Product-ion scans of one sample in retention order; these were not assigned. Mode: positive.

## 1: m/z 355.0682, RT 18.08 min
**major** 266.9990	355.0671
**moderate** 73.0522	337.2389
**minor** 219.1672	268.9677	270.0304	281.0443	281.0588	309.1130	309.1601	314.0089	314.1047	337.2053

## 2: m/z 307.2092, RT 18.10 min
**major** 217.1402	219.1564	247.1853	265.1998	307.2085
**moderate** 91.0558	117.0414	237.1634	245.1703	271.1646	289.1805
**minor** 219.1096

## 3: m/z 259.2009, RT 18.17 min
**major** 189.1274	231.1396	259.2032
**moderate** 129.0546	139.0791	171.1299	171.1773	175.1142	181.1642	185.1202	195.1437	213.1251	213.1472	218.0236	223.1448	241.0571	241.1220	241.1543	241.1814
**minor** 135.1228	153.1271	157.1069	171.0507	174.1270	189.0873	199.1435	213.0819	241.0862

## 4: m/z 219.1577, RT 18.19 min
**major** 203.1460	217.1405
**moderate** 91.0578	135.0625	141.0012	149.0792	173.0144
**minor** 157.0972	159.9827	161.1366	163.0763	163.1099	173.1302	201.1709

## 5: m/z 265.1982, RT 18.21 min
**major** 217.1410	219.1564	245.1721	265.1946
**moderate** 149.0789	219.0448	237.1714	247.1913
**minor** 91.0568	119.0878	145.0983	175.1132	219.0572	247.1157

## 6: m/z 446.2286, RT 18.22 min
**major** 60.0582	341.0171	342.0142
**moderate** 73.0499	147.0624	325.9836	360.0269	430.0838	430.1097
**minor** 148.0693	207.0361	356.9831

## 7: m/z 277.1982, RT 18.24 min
**major** 117.0721	217.1385	219.0470	219.1515
**moderate** 75.0271	141.0058	188.9855	221.1176	235.1714	236.0718	259.1614	259.2111
**minor** 81.0713	91.0574	93.0435	126.0487	171.1429	173.0158	207.0106	219.0737	235.1212	236.0166

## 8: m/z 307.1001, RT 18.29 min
**major** 217.1389	219.0477	219.1560	265.1971
**moderate** 245.1745	247.1887
**minor** 237.1688

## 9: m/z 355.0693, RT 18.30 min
**major** 266.9993	355.0675
**minor** 73.0494	219.2042	268.1306	268.9699	268.9850	278.8418	281.0224	281.0465	281.1743	295.2060	307.0229	309.0484	319.2255	339.0363

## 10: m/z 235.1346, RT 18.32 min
**major** 217.1951	235.1382
**moderate** 77.0241	123.0447	151.0584	165.0779	175.1494	177.1643	179.1103	189.1620	191.1824	217.1371
**minor** 57.0754	119.0826	131.0711	135.1175	147.0173	147.1234	159.9720	161.1391	163.1508	169.0718	188.9841	189.0223	189.0921	189.9835	193.1067	217.1604

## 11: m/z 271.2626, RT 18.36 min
**major** 165.0518	229.0890	229.2144	253.1947
**moderate** 103.0763	105.0760	123.1132	137.0603	141.9581	145.1210	171.1223	179.1569	183.0405	183.0708	188.9940	197.1357	201.0553	207.1636	207.1696	213.1695	225.0577	225.0736	225.1614	225.1831	235.2090	236.1658	253.1207	253.2314

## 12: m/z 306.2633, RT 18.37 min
**major** 73.0666	145.1145	145.1243	217.1820	219.1750	289.2394	306.2644
**moderate** 169.1165	253.2072	270.1901	288.1935

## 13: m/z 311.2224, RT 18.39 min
**major** 209.1546	257.1826	275.1999	275.2108	293.2046
**moderate** 131.0897	159.1083	161.1301	169.1008	173.1275	191.1372	203.1467	205.1823	215.1463	219.1752	221.0862	221.1513	223.1273	223.1646	235.1770	247.1752	257.1957	275.1706	293.1763	293.2304
**minor** 223.1779	229.1974	239.1759

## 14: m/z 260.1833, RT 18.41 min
**major** 217.1418	219.1561
**minor** 149.0806	187.1075	213.1211	219.0504

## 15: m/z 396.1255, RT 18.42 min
**major** 213.0369	349.1217	396.1233
**minor** 351.0992	378.3031

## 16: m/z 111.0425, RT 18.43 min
**major** 69.0720	111.0440
**moderate** 69.0994	83.0533	93.0717
**minor** 55.0586	79.0029

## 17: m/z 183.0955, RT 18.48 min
**major** 137.9602	141.9587	155.0443	183.0991
**moderate** 80.9899	97.9694	98.9864	105.0347	109.0274	127.0141	127.0359	137.0595	137.0793	138.9735	141.9349	153.9635	155.0613	165.0925	165.1741
**minor** 97.9550

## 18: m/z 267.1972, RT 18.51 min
**major** 219.1414	221.1549	249.1845	267.1990
**moderate** 91.0579	121.0633	123.0061	137.0565	161.0863	179.0537	179.1033	181.0663	189.1699	192.1102	203.1076	203.1327	217.1371	221.0798	221.1875	225.1023	225.1154	231.1230	239.1602	239.1761	247.1689	247.1822	249.1217	249.1411

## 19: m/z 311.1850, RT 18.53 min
**major** 209.1151	237.1109	255.1227	311.1813
**moderate** 275.1993	293.1778	293.2138
**minor** 191.1075	239.1887

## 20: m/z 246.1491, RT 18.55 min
**major** 124.1095	136.0464	187.9837	199.1369	211.1685	229.1413
**moderate** 130.0010	133.1013	158.0356	158.9738	158.9848	172.0381	185.8640	190.0866	201.0209	201.1106	204.9422	205.0603
**minor** 123.1219	185.0945

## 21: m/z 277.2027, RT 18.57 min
**major** 217.1404	219.1563
**moderate** 91.0577	117.0729	121.0996	130.0633	135.1161	145.1038	149.0775	149.1335	171.1361	203.1427	221.1344	235.1742	259.1687	259.2066
**minor** 75.0303	109.1005	135.0611	157.1061	159.1246	160.9622	173.0075	187.1007	188.9870	189.1246	219.0101	241.2056

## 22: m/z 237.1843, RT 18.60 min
**major** 217.1408	219.1560
**moderate** 237.1829

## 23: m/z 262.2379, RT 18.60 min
**major** 219.1411	221.1568
**moderate** 158.0087	158.9737	218.1503	244.0984	262.2417
**minor** 71.0890	130.9784

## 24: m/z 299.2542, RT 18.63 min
**major** 281.2474	283.0499
**moderate** 121.1030	187.0002	243.0736	257.2593	263.2378	267.0179	281.0526
**minor** 67.0599	135.1157	149.1266	245.2377

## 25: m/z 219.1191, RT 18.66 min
**major** 191.0883	217.1406	219.1199
**moderate** 203.1434
**minor** 91.0560	135.0603	149.0811	173.0139	175.0927	201.1674

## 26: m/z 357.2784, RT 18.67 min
**major** 357.2782
**moderate** 232.1745	269.0012	339.2610
**minor** 115.0395	135.1169	149.1303	161.1363	181.1176	201.1671	209.1549	215.1764	217.1996	224.2083	225.2048	235.1651	243.1599	243.2074	249.1793	249.1882	257.2220	261.1826	267.1153	321.2569	339.1981	339.2267	339.2838	341.0272

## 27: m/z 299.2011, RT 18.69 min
**major** 299.2011
**moderate** 283.0489
**minor** 145.1010	187.0018	211.1649	243.0645	250.9845	253.1969	257.2495	263.1628	267.0155	281.0532	281.2360	284.1772

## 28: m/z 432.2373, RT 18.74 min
**major** 105.0717	121.0639	147.0653	267.1226	387.1832
**moderate** 93.0672	121.0726	129.0679	134.0702	217.1397	281.0972	306.1836	387.1656
**minor** 119.0482	133.0679

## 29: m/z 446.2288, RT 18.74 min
**major** 341.0176	342.0139
**moderate** 60.0592	147.0663	430.0880
**minor** 73.0477	119.0868	208.0248	325.9710

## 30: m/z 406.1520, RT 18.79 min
**major** 105.0712	166.0404	226.0688	286.0966	346.1264	389.1873
**moderate** 106.0746	121.0665	122.0699	144.0257	147.0671	185.0106	204.0556	213.0677	257.0352	267.1236	269.1316	305.0701	347.1359	370.2296	377.0927
**minor** 226.0956	245.0368	264.0793	268.1319	365.0988	365.1309	393.0836

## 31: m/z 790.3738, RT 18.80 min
**major** 105.0708	267.1228	387.1807
**moderate** 121.0649	147.0632	369.1719
**minor** 129.0560	263.0914

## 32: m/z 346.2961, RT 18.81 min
**major** 346.2964
**moderate** 87.0467	275.2016	293.2123	305.0703	311.2175	311.2328
**minor** 99.0454	99.0805	105.0737	120.1045	130.9271	132.1056	135.1176	143.1008	146.9593	151.1100	155.0972	155.1156	195.1364	202.1033	233.1373	257.1867	298.2719	298.2865	311.1991	328.1205

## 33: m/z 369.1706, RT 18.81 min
**major** 105.0715	323.1902	333.1808
**moderate** 113.0681	159.0793	249.1115	351.1606	351.2121
**minor** 157.0961

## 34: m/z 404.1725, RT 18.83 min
**major** 105.0709	121.0658	267.1223	387.1791
**moderate** 129.0548	147.0652
**minor** 69.0352	281.0992	369.1708

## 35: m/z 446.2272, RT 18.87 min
**major** 342.0180
**moderate** 60.0585	147.0668	148.0679	325.9851	341.0057	341.0242	430.0793
**minor** 73.0481	207.0250	360.0330

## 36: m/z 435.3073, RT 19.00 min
**major** 60.0584	435.3058
**moderate** 376.2656
**minor** 335.1203	376.2399	392.2507	417.2560

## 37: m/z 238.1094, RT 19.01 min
**major** 218.1429	220.1592
**moderate** 57.0726	215.0970
**minor** 146.9707	192.0230	209.1120	216.0990	238.1123

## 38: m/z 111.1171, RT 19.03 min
**major** 69.0718	111.1189
**moderate** 55.0591	83.0874

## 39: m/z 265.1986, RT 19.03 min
**major** 217.1396	219.1578	265.1991
**moderate** 215.1264	245.1724	247.1860
**minor** 119.0896	149.0789

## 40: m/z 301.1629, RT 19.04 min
**major** 113.0591	163.0701	181.1254	255.2127
**moderate** 55.0208	107.0847	127.0047	135.0779	167.1037	195.0959	209.1254	213.0814	221.1659	237.1195	237.1784	241.1519	255.2334	269.1459	273.2070	283.2035	285.0459
**minor** 85.1036	114.8920	131.0874	133.1021	205.1181	255.1309	266.9930

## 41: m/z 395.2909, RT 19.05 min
**major** 378.2653
**minor** 376.2599	377.2618

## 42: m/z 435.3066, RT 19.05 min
**major** 60.0581	398.2429	435.3061
**moderate** 376.2607
**minor** 105.0678	302.1908	376.2375	376.2761

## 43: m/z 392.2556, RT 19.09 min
**major** 149.0219	308.1896	308.2075	374.2377	374.2569	392.2552
**moderate** 71.0855	150.0271	207.1109	304.0115	305.0604	308.2223	317.0358	318.0377	318.0502	346.1392	351.1497	360.1018	374.1070
**minor** 266.1506	280.1658

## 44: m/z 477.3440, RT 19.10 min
**major** 102.0922	376.2603
**moderate** 60.0470	102.1256	353.2003	431.1510	431.1802	431.1922	431.2085	441.7762	441.7997	441.8190	477.3480
**minor** 361.1178

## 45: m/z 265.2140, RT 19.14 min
**major** 217.1409	219.1572	245.1725
**moderate** 247.1890
**minor** 91.0553	237.1690

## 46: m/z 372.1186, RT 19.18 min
**major** 267.9979	356.0702
**moderate** 73.0487	267.0001
**minor** 282.0512	355.0688

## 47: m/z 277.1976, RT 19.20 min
**major** 117.0733	217.1398	219.1583
**moderate** 135.0667	235.1731	277.2013
**minor** 75.0351	217.1196	219.0632

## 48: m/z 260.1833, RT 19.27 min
**major** 217.1422	219.1566
**moderate** 260.1823
**minor** 91.0549	135.0617	157.1081

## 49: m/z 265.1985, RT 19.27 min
**major** 217.1409	219.1556	245.1706	265.1986
**moderate** 247.1861
**minor** 91.0552	149.0775	219.1193

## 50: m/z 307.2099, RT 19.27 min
**major** 217.1393	219.1555	247.1901	265.1960	307.2071
**moderate** 245.1743
**minor** 91.0558	135.0543	149.0846	263.1508

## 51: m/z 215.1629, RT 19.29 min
**major** 127.1124
**moderate** 89.0599	109.1007	129.0027	139.1114	141.0119	142.0074	143.1035	157.0353	158.0310	159.0307	173.1377	174.0159	175.0485	197.0527	197.1150	197.1446	197.1628
**minor** 57.0733	86.9958	95.0911	140.9986	151.1450	157.0150	157.1273	169.0607	169.1125	173.9704

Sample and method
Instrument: TripleTOF 5600
Method: TripleTOF 5600+ positive, Phenyl-Hexyl nanoLC
Run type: medium control
Material: culture medium
Treatment: 5.13 M NaCl
Data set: Untargeted Metabolomics of cell-free extracts from Aspergillus sydowii grown under low- and high-salt conditions
